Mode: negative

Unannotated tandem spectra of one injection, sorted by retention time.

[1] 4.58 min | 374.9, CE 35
307.0 4
316.8 6
328.7 43
329.7 42
330.7 100
331.8 20
356.8 4

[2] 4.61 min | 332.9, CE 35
218.9 5
274.8 100
275.9 22
288.8 5

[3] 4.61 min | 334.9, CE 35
220.9 5
274.9 4
276.0 37
276.9 100
277.9 16
290.8 6

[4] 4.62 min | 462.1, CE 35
275.1 46
276.1 13
348.9 16
370.0 28
372.0 81
373.1 21
404.9 25
416.0 100
416.9 40
442.8 17

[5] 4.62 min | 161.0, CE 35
114.9 10
115.9 100
116.9 96
117.9 4
124.9 3
131.8 12
132.8 11
160.9 8

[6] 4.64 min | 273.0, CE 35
115.0 4
158.9 100
160.0 15
228.8 27
229.9 7

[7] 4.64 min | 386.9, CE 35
271.0 4
272.9 100
273.9 29

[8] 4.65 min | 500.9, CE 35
272.8 38
274.0 11
384.8 10
386.0 7
386.8 100
387.8 35

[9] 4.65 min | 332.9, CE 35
219.1 4
274.9 100
275.9 22
288.8 4

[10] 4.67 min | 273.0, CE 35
114.9 6
158.9 100
160.0 13
228.9 19
229.9 8

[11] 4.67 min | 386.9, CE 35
272.9 100
273.9 25

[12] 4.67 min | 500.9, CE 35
272.9 39
273.9 11
384.9 7
386.7 100
387.7 38

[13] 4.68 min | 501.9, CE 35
272.9 41
273.9 9
275.0 8
386.8 100
387.8 37
388.9 37

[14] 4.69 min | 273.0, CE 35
115.0 4
158.9 100
159.9 14
228.8 24
229.9 8

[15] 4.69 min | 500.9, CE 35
272.9 46
273.8 11
384.8 7
386.1 7
386.8 100
387.8 38

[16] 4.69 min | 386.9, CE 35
272.9 100
273.9 23

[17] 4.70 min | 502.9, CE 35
159.0 3
272.9 47
273.9 13
274.8 12
386.8 100
387.7 44
388.8 48
389.8 12

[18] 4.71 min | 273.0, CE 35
115.0 5
158.9 100
159.9 15
228.8 22
229.9 7

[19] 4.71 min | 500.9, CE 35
272.9 41
274.0 11
384.9 5
386.2 6
386.8 100
387.8 42

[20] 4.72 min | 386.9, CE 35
272.8 100
273.9 23

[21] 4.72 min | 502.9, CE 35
272.8 51
273.9 14
275.0 14
386.8 100
387.9 54
388.8 47
389.9 12

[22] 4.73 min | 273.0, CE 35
114.9 5
158.9 100
159.9 14
228.9 24
229.9 7

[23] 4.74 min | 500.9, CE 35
272.9 42
274.0 10
385.0 3
386.8 100
387.7 39

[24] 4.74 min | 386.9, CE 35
272.8 100
273.9 26

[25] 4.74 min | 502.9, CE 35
272.9 45
273.8 13
274.9 11
386.7 100
387.7 46
388.8 51
389.7 12

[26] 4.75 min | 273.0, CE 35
115.0 5
158.9 100
160.0 16
228.8 20
229.9 7

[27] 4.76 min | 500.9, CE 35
272.9 42
273.9 8
384.9 4
386.8 100
387.7 41

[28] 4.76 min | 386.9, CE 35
272.8 100
273.9 24

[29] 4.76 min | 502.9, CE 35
272.9 46
273.9 14
275.0 12
386.9 100
387.9 48
388.8 47
389.9 11

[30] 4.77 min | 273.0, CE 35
115.0 5
158.8 100
159.9 15
228.8 22
229.8 6

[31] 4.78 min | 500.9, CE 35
272.9 39
274.0 10
386.8 100
387.8 40

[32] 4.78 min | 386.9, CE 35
272.9 100
274.0 24

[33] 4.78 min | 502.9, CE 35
272.9 54
273.9 15
275.0 13
386.8 100
387.7 41
388.8 43
389.8 10

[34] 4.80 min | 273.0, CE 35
114.9 5
158.9 100
160.0 14
228.9 23
229.9 7

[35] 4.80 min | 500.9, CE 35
272.8 46
273.9 9
384.9 4
386.7 100
387.8 36

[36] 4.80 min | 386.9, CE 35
272.8 100
273.9 26

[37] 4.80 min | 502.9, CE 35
272.9 48
273.9 15
275.0 12
386.7 100
387.8 48
388.8 49
389.9 12

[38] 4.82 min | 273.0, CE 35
115.0 3
158.9 100
160.0 12
228.8 21
229.9 8

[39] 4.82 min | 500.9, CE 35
272.9 39
273.9 10
386.8 100
387.9 32

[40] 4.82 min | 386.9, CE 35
272.9 100
273.9 25

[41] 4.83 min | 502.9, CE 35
272.8 47
273.9 15
274.9 13
386.8 100
387.8 50
388.8 51
389.8 14

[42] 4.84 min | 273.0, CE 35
114.9 5
158.9 100
159.9 13
228.8 22
229.8 8

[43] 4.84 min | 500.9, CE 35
272.9 39
274.0 8
386.8 100
387.9 35

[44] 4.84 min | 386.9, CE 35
272.8 100
273.9 25

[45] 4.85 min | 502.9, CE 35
272.9 48
273.9 19
274.9 15
386.8 100
387.8 51
388.8 53
389.9 11

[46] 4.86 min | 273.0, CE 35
115.0 5
158.9 100
159.9 13
228.8 23
229.9 7

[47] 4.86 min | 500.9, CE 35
272.8 44
273.8 10
386.8 100
387.9 37

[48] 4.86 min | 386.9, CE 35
272.9 100
273.9 26

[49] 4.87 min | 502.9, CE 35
158.8 4
272.9 47
273.9 16
274.9 15
386.7 100
387.8 46
388.7 48
389.8 13

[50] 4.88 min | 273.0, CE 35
115.0 4
158.9 100
159.9 13
228.9 22
229.9 6

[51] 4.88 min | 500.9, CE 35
272.9 40
274.0 10
386.7 100
387.7 40

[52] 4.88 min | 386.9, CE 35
272.9 100
273.9 26

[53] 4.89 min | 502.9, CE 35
272.9 48
273.9 13
274.9 12
386.7 100
387.7 47
388.7 46
389.8 12

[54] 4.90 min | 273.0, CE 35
114.9 5
158.9 100
160.0 13
228.8 24
229.9 7

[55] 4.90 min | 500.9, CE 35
272.9 39
273.9 9
384.9 4
386.7 100
387.7 35

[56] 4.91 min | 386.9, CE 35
272.9 100
273.8 27

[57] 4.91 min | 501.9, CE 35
272.9 48
273.9 14
275.0 11
386.8 100
387.8 45
388.9 43

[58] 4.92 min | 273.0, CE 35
114.8 5
158.9 100
159.9 14
228.8 23
229.9 6

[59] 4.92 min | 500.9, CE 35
272.9 51
274.0 12
384.8 7
386.2 14
386.9 100
387.9 42

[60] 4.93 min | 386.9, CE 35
271.0 3
272.8 100
273.9 25

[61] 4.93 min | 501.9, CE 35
272.8 39
273.9 10
274.9 10
386.7 100
387.8 38
388.9 34

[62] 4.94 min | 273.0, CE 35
115.0 4
158.8 100
159.8 13
228.9 22
229.9 6

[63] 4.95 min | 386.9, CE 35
271.0 3
272.8 100
273.8 24

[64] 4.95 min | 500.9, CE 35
272.8 39
273.9 11
384.9 10
386.7 100
387.9 35
480.7 4

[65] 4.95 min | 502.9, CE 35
272.9 43
274.0 12
274.9 11
386.8 100
387.8 37
388.8 40
389.8 12

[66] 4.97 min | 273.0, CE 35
115.0 5
158.9 100
160.0 13
228.2 3
229.0 23
229.9 8

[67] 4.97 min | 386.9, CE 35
271.0 5
272.9 100
273.9 28

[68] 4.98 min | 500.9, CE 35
272.9 43
273.9 8
384.9 13
386.1 12
386.8 100
387.8 40
453.9 5
454.8 9
480.8 8
482.8 5

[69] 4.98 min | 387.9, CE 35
272.9 100
273.9 26
274.9 25

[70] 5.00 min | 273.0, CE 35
115.0 5
158.9 100
159.9 14
228.8 27
229.9 7

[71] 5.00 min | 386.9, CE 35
270.9 6
272.8 100
273.9 26
340.8 5

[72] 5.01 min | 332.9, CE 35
142.9 4
274.9 100
275.9 22
286.9 3
288.9 5

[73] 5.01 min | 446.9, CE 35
332.8 100
333.8 20
334.9 5
376.8 6
378.8 4
388.8 11
389.9 4
400.8 10
401.8 4
402.7 3

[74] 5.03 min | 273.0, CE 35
114.9 5
158.8 100
160.0 14
228.1 5
228.9 25
229.8 8

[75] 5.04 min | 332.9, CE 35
218.9 5
274.8 100
275.9 20
288.7 5

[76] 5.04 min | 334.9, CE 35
142.9 3
220.9 3
275.9 29
276.8 100
277.8 19
289.9 3
290.8 6

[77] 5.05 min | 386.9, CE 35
218.9 4
272.8 100
273.8 21
318.9 7
339.1 7
339.9 8
340.9 16
341.8 9
342.8 6
343.9 7

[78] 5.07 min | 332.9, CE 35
142.9 3
218.9 5
274.9 100
275.9 19
286.9 5
288.2 3
288.9 6

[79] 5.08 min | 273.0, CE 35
114.9 5
158.8 100
159.9 14
227.9 5
228.8 25
229.8 11

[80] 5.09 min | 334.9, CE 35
143.0 3
220.9 4
274.9 4
275.9 27
276.9 100
278.0 22
289.1 4
290.0 4
290.9 6

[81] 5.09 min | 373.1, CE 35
158.9 100
160.0 19
259.0 42
304.9 12
314.9 8
325.9 10
326.9 45
328.2 38
328.8 49
329.9 19

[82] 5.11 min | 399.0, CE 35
153.0 8
170.9 100
226.9 9
245.0 38
253.0 7
307.0 18
353.0 20
354.1 20
355.0 31
356.1 6

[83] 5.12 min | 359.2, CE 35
145.0 18
240.1 5
289.9 3
290.9 9
296.2 9
312.0 3
313.1 100
314.1 29
330.9 39
332.1 11

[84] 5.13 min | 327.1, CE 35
259.0 100
260.0 19
268.9 5
281.1 12
282.0 6
282.8 18

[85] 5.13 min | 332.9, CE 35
142.9 5
218.9 4
265.0 4
274.8 100
275.9 21
286.0 7
287.0 7
287.9 6
288.7 9

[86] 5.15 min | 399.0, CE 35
152.9 7
170.9 100
227.0 10
245.0 37
307.0 18
339.9 11
351.9 6
353.0 13
354.1 11
355.1 11

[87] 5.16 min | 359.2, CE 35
145.0 19
212.0 12
240.0 7
289.9 10
290.9 25
312.0 12
313.1 100
314.1 40
331.0 32
332.1 9

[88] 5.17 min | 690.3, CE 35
435.1 4
516.1 5
542.8 6
544.1 10
621.9 4
622.9 5
642.0 5
642.8 28
644.0 100
644.9 9

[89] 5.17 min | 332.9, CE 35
154.0 17
194.0 6
263.9 6
264.9 5
274.9 100
276.0 19
286.1 13
287.1 21
288.1 16
288.9 10

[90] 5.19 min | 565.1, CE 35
323.0 100
324.1 8

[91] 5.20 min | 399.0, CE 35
152.9 7
154.1 8
171.0 100
227.0 11
245.0 41
307.0 19
331.0 9
340.0 13
351.9 11
353.0 14

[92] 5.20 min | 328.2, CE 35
153.9 100
242.9 12
259.1 48
260.0 12
261.1 13
280.9 32
282.1 8
282.9 24
284.0 10
284.9 21

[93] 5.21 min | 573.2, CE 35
323.1 28
399.0 100
488.0 14
488.8 37
489.9 12
504.8 15
525.1 12
525.8 44
526.8 27
527.9 18

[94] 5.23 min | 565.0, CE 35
323.0 100
324.0 10

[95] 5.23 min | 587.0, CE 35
322.9 100
324.0 12
342.9 13
424.9 56
466.9 35
500.7 12
502.6 11
539.8 9
544.0 18
569.0 26

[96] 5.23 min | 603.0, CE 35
322.9 100
324.0 10
440.9 31
469.9 9
482.9 30
517.7 10
518.5 17
555.6 8
559.9 50
584.9 21

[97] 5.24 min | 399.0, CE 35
170.9 100
227.0 8
245.0 41
306.9 11
314.8 13
330.9 12
339.9 17
352.0 11
353.0 11
354.2 6

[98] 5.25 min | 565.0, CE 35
322.9 100
324.0 11

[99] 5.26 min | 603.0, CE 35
322.9 100
324.0 10
434.6 11
441.0 28
482.9 31
516.5 12
517.6 13
518.4 25
559.9 48
584.9 22

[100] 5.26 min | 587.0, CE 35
323.0 100
324.1 8
342.9 16
424.9 51
467.0 28
500.5 15
501.5 15
502.4 22
544.0 19
568.9 27

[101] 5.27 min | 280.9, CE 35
112.9 100
129.0 23
196.8 90
213.1 4

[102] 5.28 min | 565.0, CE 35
322.9 100
324.0 10

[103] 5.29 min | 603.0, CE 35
323.0 100
324.0 9
434.5 9
440.8 25
482.9 28
516.5 17
517.5 23
518.5 47
559.9 51
584.9 20

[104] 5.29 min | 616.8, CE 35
364.6 7
448.4 30
464.3 5
530.6 11
532.3 100
569.7 4

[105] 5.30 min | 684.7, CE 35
514.4 9
516.4 32
532.5 11
564.9 14
596.5 10
597.9 8
598.6 73
599.4 23
600.3 100
637.6 12

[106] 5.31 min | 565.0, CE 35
323.0 100
324.0 9
517.7 3

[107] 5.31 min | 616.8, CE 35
364.6 7
448.4 28
464.6 4
530.4 11
532.3 100

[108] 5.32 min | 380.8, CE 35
212.8 5
296.6 100

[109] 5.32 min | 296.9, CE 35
128.9 100
212.7 41

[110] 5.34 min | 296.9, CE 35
128.8 100
212.7 38

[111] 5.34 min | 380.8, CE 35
212.7 3
296.5 100

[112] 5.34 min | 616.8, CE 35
364.6 7
448.5 31
464.4 4
530.5 4
532.3 100

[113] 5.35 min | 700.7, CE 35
364.7 4
448.4 11
531.8 5
532.5 42
548.2 4
614.3 22
616.2 100
617.3 4

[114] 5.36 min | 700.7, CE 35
364.6 3
448.4 11
532.4 47
548.4 5
614.3 11
616.2 100

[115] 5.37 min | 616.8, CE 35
364.5 7
448.4 27
464.5 4
532.4 100

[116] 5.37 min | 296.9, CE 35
128.9 100
212.7 39

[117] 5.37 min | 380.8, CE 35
212.7 4
296.6 100
297.5 3

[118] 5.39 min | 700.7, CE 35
364.7 6
448.6 9
532.3 47
534.5 10
548.5 6
564.3 3
594.5 3
614.3 4
616.3 100
654.4 5
